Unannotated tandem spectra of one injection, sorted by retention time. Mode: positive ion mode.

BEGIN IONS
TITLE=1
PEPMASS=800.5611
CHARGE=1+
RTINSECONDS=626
68.9406 4
104.1062 21
135.0731 5
158.8906 6
182.0110 7
184.0723 100
186.1288 8
188.9328 5
191.1414 5
258.9565 5
259.2773 5
343.7661 5
346.0019 5
459.3552 6
568.3602 13
591.1602 5
735.4025 5
800.5656 69
END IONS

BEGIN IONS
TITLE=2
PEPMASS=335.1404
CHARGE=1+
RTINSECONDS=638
71.0851 5
265.0615 100
335.1389 14
END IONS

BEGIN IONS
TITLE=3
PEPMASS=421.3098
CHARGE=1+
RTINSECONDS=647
69.0695 9
81.0695 5
83.0851 19
95.0851 7
97.1007 7
107.0852 7
109.1007 9
171.0799 6
173.0957 22
183.1160 6
199.1113 20
213.1264 9
225.1267 6
227.1425 8
237.1265 15
239.1425 8
251.1433 7
263.1424 11
265.1582 24
281.0388 15
281.1517 15
283.1686 7
305.1893 6
319.2053 7
351.1169 11
365.2081 6
403.2982 31
421.3111 100
END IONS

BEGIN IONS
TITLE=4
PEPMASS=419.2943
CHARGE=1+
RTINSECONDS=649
81.0694 15
83.0850 21
95.0849 27
97.1006 16
105.0693 17
109.1007 26
137.1318 13
151.1475 11
155.0847 10
171.1164 19
195.1157 10
197.1317 12
207.1160 16
209.1316 18
221.1320 14
235.1112 34
235.1467 26
237.1271 10
247.1473 12
259.1477 10
261.1265 31
261.1628 17
263.1420 37
265.1579 13
273.1623 10
357.2561 12
387.2641 10
401.2819 100
END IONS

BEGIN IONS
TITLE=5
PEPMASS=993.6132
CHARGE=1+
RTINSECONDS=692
65.9369 4
76.0357 4
144.0969 5
277.9233 5
304.8813 5
313.2371 7
348.3269 4
453.2009 4
481.2740 18
482.2296 5
521.9078 5
535.3203 15
567.7543 6
578.2230 5
581.0033 5
681.3751 8
842.3820 5
993.6071 100
END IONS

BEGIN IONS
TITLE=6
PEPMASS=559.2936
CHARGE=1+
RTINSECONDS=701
559.2924 100
END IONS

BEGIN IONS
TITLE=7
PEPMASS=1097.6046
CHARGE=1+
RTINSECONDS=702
499.7937 4
559.2914 56
560.2953 100
561.2990 58
592.4944 5
991.4590 4
992.8088 4
END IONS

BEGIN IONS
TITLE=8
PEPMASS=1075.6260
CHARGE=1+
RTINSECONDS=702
57.9977 6
73.1012 6
83.9066 6
109.0832 5
145.9011 6
152.9728 6
242.1864 6
313.3226 6
327.0787 11
397.1559 27
398.1580 31
399.1630 16
408.2477 7
421.8940 6
423.9146 6
439.4048 6
457.4085 7
467.2335 52
468.2354 66
469.2385 30
493.1555 6
509.8689 6
537.3109 46
538.3135 100
539.3170 50
679.4839 6
741.3828 6
799.2982 6
END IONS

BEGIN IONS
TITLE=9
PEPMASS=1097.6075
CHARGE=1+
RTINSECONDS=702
65.9851 4
183.9352 4
559.2919 56
560.2953 100
561.2993 54
818.5452 4
912.6236 6
END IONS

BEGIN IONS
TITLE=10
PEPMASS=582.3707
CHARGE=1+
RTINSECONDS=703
327.0760 10
397.1547 42
467.2325 100
468.2362 8
537.3107 99
538.3134 9
END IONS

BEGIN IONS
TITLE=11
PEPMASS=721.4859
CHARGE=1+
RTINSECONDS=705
104.1064 3
243.0833 4
283.8546 3
285.2411 8
397.2720 8
447.2874 3
467.2570 16
469.2756 56
493.2751 35
495.2823 7
606.8290 3
721.4890 100
END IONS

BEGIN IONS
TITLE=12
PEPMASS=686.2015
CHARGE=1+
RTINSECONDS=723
91.0566 29
114.0725 8
149.0437 9
167.0547 24
221.0840 5
223.0635 7
225.0420 19
227.0209 6
239.0942 34
240.0940 9
241.0913 13
285.0073 8
299.0605 18
300.0597 9
301.0584 16
315.1916 7
355.0680 15
356.0683 11
357.0684 17
359.0268 53
360.0273 34
361.0244 72
401.2282 100
402.2318 34
420.9893 6
430.0810 5
431.0829 7
END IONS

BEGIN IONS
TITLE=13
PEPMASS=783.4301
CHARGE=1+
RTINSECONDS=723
270.9849 11
273.1788 10
329.0262 5
555.2184 100
556.2217 21
783.4257 49
END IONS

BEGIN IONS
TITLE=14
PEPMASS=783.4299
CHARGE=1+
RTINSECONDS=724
270.9848 11
273.1791 10
329.0261 6
555.2187 100
556.2219 22
783.4257 45
END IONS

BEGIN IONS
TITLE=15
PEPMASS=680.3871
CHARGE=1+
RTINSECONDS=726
413.1829 3
483.2616 39
484.2647 13
680.3842 100
END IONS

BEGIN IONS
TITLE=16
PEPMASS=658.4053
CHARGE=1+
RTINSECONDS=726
71.0851 7
86.0054 15
102.0003 8
161.1319 5
198.1304 12
214.1252 100
217.1215 6
242.9865 20
287.1997 4
313.0641 11
417.1630 12
459.1736 11
529.2515 23
END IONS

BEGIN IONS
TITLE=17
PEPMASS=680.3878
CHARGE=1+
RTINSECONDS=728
97.0156 2
120.1090 2
245.9049 2
259.7747 2
313.7508 2
371.0969 3
463.9362 2
483.2613 36
547.0829 2
669.2737 2
680.3831 100
END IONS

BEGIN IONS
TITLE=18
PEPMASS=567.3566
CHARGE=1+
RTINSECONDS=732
567.3553 100
END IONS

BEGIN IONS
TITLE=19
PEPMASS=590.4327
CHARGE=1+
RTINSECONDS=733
54.9909 8
61.9793 9
77.9253 8
86.8866 11
90.9602 8
105.1127 9
175.1039 8
204.9371 9
236.8359 10
301.1398 9
302.9013 10
334.2609 11
405.2173 86
475.2945 29
590.4325 100
END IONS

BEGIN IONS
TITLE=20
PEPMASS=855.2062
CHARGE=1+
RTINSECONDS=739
137.0982 4
166.9638 5
227.2014 5
265.2817 5
269.9433 6
297.1801 8
335.9190 5
371.2164 10
470.1728 5
629.4073 16
742.0607 5
760.8732 6
855.2022 100
END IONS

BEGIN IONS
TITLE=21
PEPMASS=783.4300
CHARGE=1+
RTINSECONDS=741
270.9854 10
273.1789 8
329.0266 4
555.2187 100
783.4259 51
END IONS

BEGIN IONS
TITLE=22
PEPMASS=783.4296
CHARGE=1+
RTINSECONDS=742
270.9850 10
273.1791 10
329.0264 4
555.2181 100
783.4254 56
END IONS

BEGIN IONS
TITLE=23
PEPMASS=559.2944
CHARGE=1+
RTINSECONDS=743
54.9894 1
62.9178 1
99.9044 1
233.0918 1
255.1369 1
270.0511 1
341.0307 1
379.3555 1
430.1276 1
457.3624 1
462.3954 1
498.0107 1
536.5858 1
557.1865 1
559.2926 100
END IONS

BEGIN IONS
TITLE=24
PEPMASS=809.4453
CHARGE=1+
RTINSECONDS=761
270.9850 20
273.1795 8
299.1955 12
329.0257 10
555.2189 100
556.2189 4
581.2340 94
809.4410 87
END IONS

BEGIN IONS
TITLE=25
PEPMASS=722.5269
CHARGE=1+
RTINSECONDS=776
467.2331 20
537.3108 100
607.3885 22
END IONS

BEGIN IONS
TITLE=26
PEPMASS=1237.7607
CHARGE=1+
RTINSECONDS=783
537.3123 5
629.3692 48
630.3734 100
631.3771 47
END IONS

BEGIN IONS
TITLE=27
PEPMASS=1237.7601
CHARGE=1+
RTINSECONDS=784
538.3074 6
629.3688 57
630.3736 100
631.3762 55
END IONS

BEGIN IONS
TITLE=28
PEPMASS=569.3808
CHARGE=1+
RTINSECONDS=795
313.3014 4
345.1298 32
457.2540 84
475.2588 4
569.3727 100
END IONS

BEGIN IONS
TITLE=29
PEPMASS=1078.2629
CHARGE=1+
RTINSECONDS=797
68.9136 15
68.9587 16
98.1043 15
112.9044 14
127.8690 15
135.0405 17
139.8600 16
164.0590 14
292.7104 16
415.8417 19
482.3593 17
511.3231 16
717.6910 15
780.8523 16
795.1201 16
823.5031 18
921.6524 19
1078.2543 100
END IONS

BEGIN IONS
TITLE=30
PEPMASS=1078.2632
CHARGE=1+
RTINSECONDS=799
55.9349 41
61.0821 43
74.0926 44
108.8743 45
114.1167 55
135.9343 49
219.1761 57
220.8111 54
226.0060 47
243.0425 50
255.8352 46
259.9716 48
284.0879 46
390.4631 46
398.8843 46
442.3844 47
445.0706 55
527.6327 47
537.2693 100
867.2934 54
END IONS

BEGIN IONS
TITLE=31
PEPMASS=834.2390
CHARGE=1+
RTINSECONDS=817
91.0568 27
149.0447 14
167.0546 65
221.0839 15
225.0412 24
239.0939 83
240.0941 27
241.0902 25
281.0528 10
285.0069 15
299.0602 100
300.0612 42
301.0575 39
303.0189 14
344.9742 13
346.9724 11
355.0682 88
356.0692 45
357.0664 63
359.0261 46
360.0269 27
361.0251 30
373.0799 15
375.0783 10
417.0327 15
418.9946 13
420.9889 11
606.2166 10
END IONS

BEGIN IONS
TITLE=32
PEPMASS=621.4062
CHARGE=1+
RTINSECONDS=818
71.0849 5
251.0447 7
321.1217 4
327.0765 23
397.1544 67
411.1708 27
467.2327 71
481.2480 100
537.3057 5
551.3260 100
END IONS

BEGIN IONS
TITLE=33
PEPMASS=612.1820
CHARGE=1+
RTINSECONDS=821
91.0567 40
114.0728 15
149.0442 9
167.0547 32
169.0512 7
221.0832 11
239.0939 60
240.0946 20
241.0910 28
268.9766 9
270.9747 8
285.0081 22
286.0092 9
287.0092 17
299.0602 41
300.0607 17
301.0579 37
303.0188 13
305.0185 10
346.9728 8
355.0683 66
356.0691 39
357.0662 100
373.0784 12
375.0771 22
417.0343 9
418.9939 7
420.9918 21
END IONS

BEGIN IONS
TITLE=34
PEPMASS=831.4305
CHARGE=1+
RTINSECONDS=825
270.9849 24
273.1792 10
288.9955 6
321.1791 11
329.0267 12
555.2190 100
603.2180 71
831.4261 71
END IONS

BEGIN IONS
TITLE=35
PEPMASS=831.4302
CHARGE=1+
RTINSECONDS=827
189.1807 4
270.9843 23
273.1802 9
288.9949 5
321.1770 16
329.0273 13
555.2188 100
579.3525 4
603.2180 68
831.4267 77
END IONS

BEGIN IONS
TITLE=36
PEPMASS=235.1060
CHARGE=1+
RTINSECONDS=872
111.0530 17
133.1002 2
151.0384 50
175.0740 3
175.1119 4
179.1067 4
189.0906 4
189.1265 3
193.0848 2
207.1000 2
211.9245 2
217.0836 4
217.1213 4
235.1043 100
END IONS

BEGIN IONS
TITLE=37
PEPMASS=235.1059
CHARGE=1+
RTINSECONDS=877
111.0530 17
151.0384 48
161.0953 2
175.0750 4
175.1113 4
179.1058 2
189.0895 3
189.1260 3
203.0693 2
211.9258 2
217.0846 3
217.1215 4
235.1046 100
END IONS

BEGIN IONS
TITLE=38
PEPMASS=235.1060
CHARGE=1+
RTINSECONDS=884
111.0529 15
151.0382 47
151.0753 2
161.0959 2
175.0749 3
175.1112 3
179.1055 4
189.0908 3
189.1266 4
193.0854 2
193.1216 2
207.1006 2
217.0841 4
217.1210 5
235.1056 100
END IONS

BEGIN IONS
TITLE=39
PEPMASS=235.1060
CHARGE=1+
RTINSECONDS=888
111.0530 17
147.0803 2
147.1165 2
151.0384 47
161.0964 2
175.0746 4
175.1112 3
177.0905 2
179.0700 2
179.1068 2
189.0907 3
189.1261 4
193.1224 2
207.1014 2
217.0832 4
217.1202 4
217.1586 2
235.1061 100
END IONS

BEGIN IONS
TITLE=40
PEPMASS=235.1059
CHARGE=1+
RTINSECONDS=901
111.0531 16
151.0384 45
161.0955 2
175.0741 3
175.1115 3
179.1060 2
189.0905 2
189.1271 3
193.1206 2
207.1002 2
207.1375 2
217.0849 2
217.1221 4
235.1049 100
END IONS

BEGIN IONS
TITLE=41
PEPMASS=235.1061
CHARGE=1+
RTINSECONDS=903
111.0531 15
147.0797 2
151.0384 49
161.0953 2
175.0757 4
175.1107 4
179.1062 4
189.0901 3
189.1266 3
193.0848 2
193.1212 2
207.1007 3
217.0849 4
217.1209 5
235.1048 100
END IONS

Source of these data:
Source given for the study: environmental samples
MS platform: LTQ Orbitrap Elite
Sample: method: LC-MS/MS positive mode, LTQ Orbitrap Elite; latitude and longitude as deposited: 32.87 N, 117.26 W; setting: surf zone; material: seawater or river water; extract: PPL solid-phase extraction
Study: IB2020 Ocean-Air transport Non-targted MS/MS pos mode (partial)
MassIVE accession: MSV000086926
